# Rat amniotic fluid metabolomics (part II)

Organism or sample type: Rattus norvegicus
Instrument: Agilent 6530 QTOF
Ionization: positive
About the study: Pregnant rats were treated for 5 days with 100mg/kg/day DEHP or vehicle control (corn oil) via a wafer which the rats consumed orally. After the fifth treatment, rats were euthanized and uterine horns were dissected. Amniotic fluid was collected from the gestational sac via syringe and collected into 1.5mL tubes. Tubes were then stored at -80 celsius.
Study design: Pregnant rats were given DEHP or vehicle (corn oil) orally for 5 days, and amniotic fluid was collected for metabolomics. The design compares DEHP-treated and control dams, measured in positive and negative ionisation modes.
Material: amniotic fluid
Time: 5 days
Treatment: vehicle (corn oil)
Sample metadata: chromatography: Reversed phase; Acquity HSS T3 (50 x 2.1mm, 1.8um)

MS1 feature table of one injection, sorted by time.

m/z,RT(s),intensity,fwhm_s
150.160,191,2.6e3,17
151.049,192,2.8e3,18
367.622,193,2.9e3,15
155.118,193,2.3e3,7
299.092,194,6.7e3,25
520.178,194,4.0e3,10
158.032,194,3.8e3,16
279.087,194,2.7e3,4
130.039,195,1.2e4,18
120.531,195,4.4e3,17
115.539,195,2.5e3,15
111.526,196,5.9e3,17
734.234,196,4.1e3,15
464.205,196,4.0e3,4
493.148,196,1.3e4,4
492.142,196,9.9e3,4
264.083,196,5.8e3,24
184.097,196,4.3e3,12
319.037,196,4.0e3,15
116.031,196,2.2e3,13
90.056,197,1.3e4,8
696.287,197,6.6e3,5
359.192,197,6.5e3,13
290.083,197,4.9e3,13
315.064,197,4.5e3,15
247.079,197,4.3e3,5
481.171,197,4.0e3,9
718.268,197,2.8e3,14
740.249,197,2.6e3,14
142.062,197,2.5e3,25
274.038,197,2.4e3,15
499.159,197,7.1e3,15
247.124,197,2.9e3,8
690.186,198,2.5e3,4
188.567,198,2.9e3,6
301.068,200,3.9e3,6
182.079,200,3.2e3,5
297.143,200,2.2e3,7
145.045,200,2.4e3,27
279.134,201,5.9e3,12
140.068,202,2.6e3,11
158.003,204,4.7e3,16
142.966,204,3.6e3,42
59.050,204,2.3e3,5
143.997,204,2.1e3,14
259.109,204,3.1e3,4
219.054,205,3.2e3,3
193.095,208,2.2e3,5
142.966,208,3.1e3,13
61.008,209,5.0e3,10
203.026,209,4.8e3,11
175.118,210,2.7e3,23
278.058,210,2.5e3,6
256.076,212,4.2e3,6
263.196,212,3.4e3,5
230.077,212,2.6e3,3
122.030,212,2.4e3,7
142.064,212,2.2e3,7
147.108,212,2.1e3,5
217.105,213,7.5e3,8
289.050,213,1.1e4,7
243.054,213,6.2e3,8
142.066,213,2.6e3,7
399.213,213,2.3e3,4
651.224,214,1.0e4,6
413.180,214,8.0e3,6
130.066,214,7.7e3,8
147.061,214,6.6e3,7
161.086,214,6.4e3,6
447.137,214,6.0e3,6
118.079,214,6.0e3,5
133.083,214,4.6e3,5
170.060,214,3.5e3,7
655.220,214,3.2e3,6
196.097,214,3.1e3,7
190.194,214,2.6e3,6
431.169,214,9.4e3,7
144.080,214,8.5e3,7
447.134,214,6.7e3,7
197.129,214,5.9e3,6
143.072,214,5.1e3,7
160.092,214,3.9e3,7
247.128,214,3.9e3,19
654.222,214,3.7e3,7
249.064,214,2.8e3,10
633.248,214,2.2e3,5
131.066,215,3.2e3,8
291.045,215,3.1e3,7
245.050,215,2.3e3,8
266.157,217,2.3e3,4
266.160,218,2.8e3,4
312.131,218,6.6e3,9
334.115,219,9.1e3,5
334.112,219,1.0e4,4
194.117,220,4.1e3,41
194.077,220,2.7e3,5
460.194,220,3.7e3,4
118.086,221,6.1e3,93
367.152,222,3.4e3,6
181.083,222,2.2e3,5
89.531,223,1.3e4,5
201.044,223,1.1e4,5
98.536,223,4.4e3,6
136.062,223,3.5e3,3
197.127,225,2.4e3,5
215.097,225,1.1e4,4
234.080,225,3.8e3,41
59.050,225,3.8e3,6
219.054,226,6.9e3,6
107.541,227,2.7e3,6
131.524,228,3.8e3,7
111.010,228,2.6e3,6
127.036,231,2.3e3,10
242.102,232,1.2e4,5
461.215,232,3.7e3,3
376.197,232,2.5e3,5
185.128,234,6.5e3,6
272.138,234,2.9e3,11
143.995,234,2.2e3,5
153.138,235,3.6e3,5
110.009,238,4.4e3,94
304.151,238,3.2e3,17
182.985,239,4.6e3,94
129.979,240,2.8e3,51
183.064,240,2.7e3,5
178.083,240,2.4e3,6
178.121,243,2.3e3,34
181.084,244,4.2e3,5
244.153,244,2.7e3,7
229.153,246,3.2e3,14
143.998,246,2.8e3,22
187.093,246,2.6e3,4
224.092,247,2.8e3,6
286.140,248,4.1e3,10
236.129,249,9.4e3,5
171.112,250,2.3e3,5
139.074,251,5.1e3,5
246.073,252,2.2e3,4
384.842,252,2.7e3,6
296.136,253,4.5e3,3
224.094,253,2.7e3,8
220.119,257,3.1e3,4
226.017,257,2.2e3,10
251.071,259,5.8e3,9
175.033,259,5.3e3,8
215.023,259,4.9e3,10
281.113,259,4.1e3,10
182.079,259,3.0e3,13
135.101,260,5.8e3,5
194.116,260,3.7e3,4
129.984,260,2.9e3,5
158.116,262,1.0e4,5
146.065,262,2.9e3,4
247.085,265,3.5e3,4
247.173,266,4.6e3,7
227.175,267,5.4e3,4
198.045,267,5.4e3,4
249.158,268,1.3e4,4
320.080,268,3.9e3,5
97.037,268,3.2e3,5
129.982,268,2.7e3,8
229.155,269,5.0e3,12
142.966,271,4.0e3,84
333.695,272,2.8e3,14
143.996,272,2.4e3,11
150.052,274,2.5e3,12
283.128,274,2.8e3,13
248.119,275,3.3e3,8
214.088,275,2.5e3,5
183.101,277,2.6e3,5
179.068,277,2.3e3,6
129.983,278,2.6e3,4
185.077,278,2.2e3,12
164.071,279,4.7e3,5
186.054,279,2.8e3,5
175.034,282,8.0e3,9
226.017,282,3.5e3,9
153.032,282,2.6e3,9
169.014,282,2.2e3,9
251.071,282,9.0e3,10
215.024,282,8.6e3,10
189.531,282,3.5e3,5
166.076,282,3.1e3,4
216.059,282,3.0e3,7
242.068,282,2.6e3,7
257.037,283,3.0e3,8
321.064,283,2.7e3,8
202.048,284,7.0e3,9
181.083,286,3.3e3,4
143.999,286,2.9e3,32
180.070,287,6.8e3,6
105.034,287,4.0e3,7
129.980,288,2.9e3,5
143.106,290,2.5e3,9
261.132,290,7.9e3,5
266.139,291,4.2e3,5
143.959,291,2.2e3,90
130.159,291,2.1e3,6
129.983,292,3.2e3,22
172.977,293,1.2e4,94
